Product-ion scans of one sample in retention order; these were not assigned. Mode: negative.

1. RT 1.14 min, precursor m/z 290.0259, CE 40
52.020;30,
61.988;481,
155.022;30,
201.072;195,
202.079;1000,
203.087;756,
205.048;189,
206.102;33,
220.976;34,
290.026;192

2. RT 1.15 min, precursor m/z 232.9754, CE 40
59.014;826,
59.035;35,
188.986;57,
201.072;244,
202.079;1000,
203.087;757,
213.170;34,
214.914;95,
215.889;30,
232.976;72

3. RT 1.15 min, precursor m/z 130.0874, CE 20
61.989;179,
130.087;1000

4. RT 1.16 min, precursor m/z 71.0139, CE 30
69.870;190,
71.014;1000

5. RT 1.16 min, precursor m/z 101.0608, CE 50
59.014;10,
101.061;1000

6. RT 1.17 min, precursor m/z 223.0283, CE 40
61.988;60,
93.001;92,
149.010;59,
150.010;42,
201.072;226,
202.079;1000,
203.087;812,
207.998;52

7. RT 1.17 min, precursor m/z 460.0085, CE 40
61.989;123,
146.966;58,
192.797;34,
201.072;290,
202.058;23,
202.079;1000,
203.087;786,
243.084;43,
271.077;138,
375.032;794

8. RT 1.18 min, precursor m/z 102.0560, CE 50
60.718;320,
61.989;1000,
66.187;358,
102.056;722

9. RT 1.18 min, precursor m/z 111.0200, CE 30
111.001;176,
111.010;137,
111.020;1000,
111.031;184

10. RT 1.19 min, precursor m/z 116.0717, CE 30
99.926;240,
116.071;1000

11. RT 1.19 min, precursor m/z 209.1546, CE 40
61.989;68,
121.030;128,
179.936;34,
184.922;42,
201.071;200,
202.079;1000,
203.087;678,
209.155;518

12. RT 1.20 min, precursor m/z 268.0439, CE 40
61.989;50,
63.942;39,
95.076;42,
107.057;41,
139.077;240,
174.169;36,
183.066;399,
201.071;246,
202.079;1000,
203.087;851

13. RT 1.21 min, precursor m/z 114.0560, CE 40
88.073;83,
97.092;88,
114.056;1000

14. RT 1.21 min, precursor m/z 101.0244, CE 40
59.014;1000,
64.061;733

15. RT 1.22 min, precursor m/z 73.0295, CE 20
57.993;1000

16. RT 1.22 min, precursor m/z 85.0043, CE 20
50.616;934,
51.549;947,
59.728;942,
65.492;1000

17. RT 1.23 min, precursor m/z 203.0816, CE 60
59.014;1000,
116.154;70,
143.073;64,
201.072;594

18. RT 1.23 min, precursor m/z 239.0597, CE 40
59.014;72,
61.989;53,
74.991;97,
91.022;121,
93.002;26,
116.929;55,
149.010;37,
194.907;27,
201.072;130,
202.079;519,
203.087;491,
223.000;25,
223.028;1000

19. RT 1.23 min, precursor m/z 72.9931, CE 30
55.321;178,
67.995;157,
72.993;1000

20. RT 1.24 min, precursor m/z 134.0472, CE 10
134.011;15,
134.026;8,
134.047;1000,
134.088;6

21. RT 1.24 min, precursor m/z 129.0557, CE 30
68.067;271,
129.056;1000

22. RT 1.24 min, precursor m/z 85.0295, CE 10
57.993;246,
85.029;1000

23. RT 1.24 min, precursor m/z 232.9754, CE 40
59.014;842,
159.858;34,
188.986;60,
201.072;280,
202.079;1000,
203.087;850,
214.915;117

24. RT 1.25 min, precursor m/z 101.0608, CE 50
59.014;42,
101.061;1000

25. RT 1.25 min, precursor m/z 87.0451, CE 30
54.128;187,
66.490;198,
87.045;1000

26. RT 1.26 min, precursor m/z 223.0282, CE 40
59.014;39,
61.988;54,
74.991;70,
93.001;59,
150.010;51,
201.071;261,
202.056;68,
202.079;1000,
202.103;55,
203.087;891

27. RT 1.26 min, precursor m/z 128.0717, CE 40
69.934;381,
99.994;1000

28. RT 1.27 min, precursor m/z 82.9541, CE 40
82.954;1000,
83.025;319

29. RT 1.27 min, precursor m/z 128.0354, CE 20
53.899;35,
128.035;1000

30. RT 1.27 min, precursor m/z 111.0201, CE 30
111.000;137,
111.010;173,
111.020;1000,
111.029;130

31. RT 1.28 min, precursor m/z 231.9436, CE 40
59.014;49,
61.988;453,
108.979;43,
146.966;173,
201.071;254,
202.079;1000,
203.087;770

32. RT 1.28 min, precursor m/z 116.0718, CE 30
99.926;250,
116.072;1000

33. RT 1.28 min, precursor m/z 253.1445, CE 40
67.038;48,
201.072;290,
202.079;1000,
203.087;741,
209.155;278

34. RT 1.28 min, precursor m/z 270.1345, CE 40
126.839;49,
164.182;61,
192.137;52,
201.072;306,
202.079;1000,
203.087;969,
255.904;68,
270.133;127

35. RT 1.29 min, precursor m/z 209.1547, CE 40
59.014;45,
61.988;81,
78.959;44,
121.029;97,
184.921;55,
194.968;42,
201.071;232,
202.079;1000,
203.087;811,
209.154;593

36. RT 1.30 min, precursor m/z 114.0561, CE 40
54.809;72,
58.857;81,
60.160;61,
114.056;1000

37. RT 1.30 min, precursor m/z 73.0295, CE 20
53.284;741,
57.993;1000,
64.619;617

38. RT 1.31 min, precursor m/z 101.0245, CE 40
59.014;1000

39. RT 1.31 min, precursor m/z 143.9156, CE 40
61.988;1000,
99.926;369,
117.021;28,
143.916;66

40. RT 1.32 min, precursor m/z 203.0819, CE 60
59.014;1000,
150.994;68,
201.071;508

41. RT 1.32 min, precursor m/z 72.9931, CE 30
71.005;178,
72.993;1000

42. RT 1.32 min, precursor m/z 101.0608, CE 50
60.582;328,
61.989;1000,
82.004;364

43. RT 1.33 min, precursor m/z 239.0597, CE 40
59.014;80,
61.988;60,
74.991;83,
91.022;66,
93.002;29,
116.929;52,
149.010;27,
196.980;40,
201.072;126,
202.079;517,
203.087;412,
222.999;26,
223.028;1000,
223.057;29

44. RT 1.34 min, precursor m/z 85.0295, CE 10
57.994;209,
85.030;1000

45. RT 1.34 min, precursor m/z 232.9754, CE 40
59.014;948,
188.985;65,
201.072;221,
202.079;1000,
203.087;772,
204.952;32,
214.914;134,
232.976;66

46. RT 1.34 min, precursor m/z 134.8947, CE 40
65.015;30,
66.010;395,
92.025;43,
93.021;208,
99.926;52,
108.032;207,
134.895;1000

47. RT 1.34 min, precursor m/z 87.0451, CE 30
87.045;1000

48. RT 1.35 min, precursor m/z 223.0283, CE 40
74.991;148,
93.001;59,
149.011;44,
150.010;100,
201.052;36,
201.072;271,
202.079;1000,
203.052;40,
203.087;885,
207.999;48

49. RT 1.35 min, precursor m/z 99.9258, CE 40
55.078;35,
58.887;30,
63.021;28,
70.038;33,
71.990;39,
83.875;31,
87.942;30,
99.926;1000

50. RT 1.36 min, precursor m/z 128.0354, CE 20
72.946;40,
126.006;43,
128.035;1000

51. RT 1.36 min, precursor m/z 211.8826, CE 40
61.988;126,
63.963;63,
64.970;85,
126.905;1000,
141.002;33,
146.097;22,
148.113;26,
152.918;25,
167.931;80,
185.941;39,
201.072;145,
202.056;23,
202.079;724,
203.087;623,
211.883;75

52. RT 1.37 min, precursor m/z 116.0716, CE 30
99.926;223,
116.072;1000

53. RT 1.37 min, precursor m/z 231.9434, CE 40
59.014;115,
61.988;246,
146.966;109,
201.072;232,
202.079;1000,
203.087;892

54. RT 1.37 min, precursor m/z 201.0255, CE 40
51.411;41,
53.641;50,
59.014;1000,
62.694;45,
64.761;49,
80.476;48

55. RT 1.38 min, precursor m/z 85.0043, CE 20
59.167;817,
60.591;864,
66.536;864,
83.177;1000

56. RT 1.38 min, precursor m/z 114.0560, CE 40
114.020;71,
114.056;1000

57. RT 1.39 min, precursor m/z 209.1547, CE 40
55.024;27,
61.989;40,
121.029;65,
201.072;233,
202.079;1000,
202.103;56,
203.087;780,
209.155;387

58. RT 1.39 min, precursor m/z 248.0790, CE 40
61.988;59,
62.977;25,
83.033;76,
112.032;236,
123.045;24,
156.049;36,
201.071;249,
202.079;1000,
202.103;55,
203.052;34,
203.087;745,
205.072;70,
248.080;38

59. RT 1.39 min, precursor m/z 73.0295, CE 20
54.338;1000

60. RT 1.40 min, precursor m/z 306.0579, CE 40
59.090;41,
61.989;132,
201.072;256,
202.079;1000,
203.087;614

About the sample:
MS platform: Thermo Orbitrap Exploris 120
Preparation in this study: Cells extracted with cold 80% methanol, sonicated, dried and reconstituted. HILIC (Z-HILIC) LC with Orbitrap Exploris 120, negative ESI, full scan m/z 70-1050 at 120000 resolution, data-dependent MS2.
Run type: pooled QC
Sample: chromatography: HILIC; Atlantis Premier BEH Z-HILIC Column (2.1 × 100 mm, 1.7 μm); material: Tumor cells
Project: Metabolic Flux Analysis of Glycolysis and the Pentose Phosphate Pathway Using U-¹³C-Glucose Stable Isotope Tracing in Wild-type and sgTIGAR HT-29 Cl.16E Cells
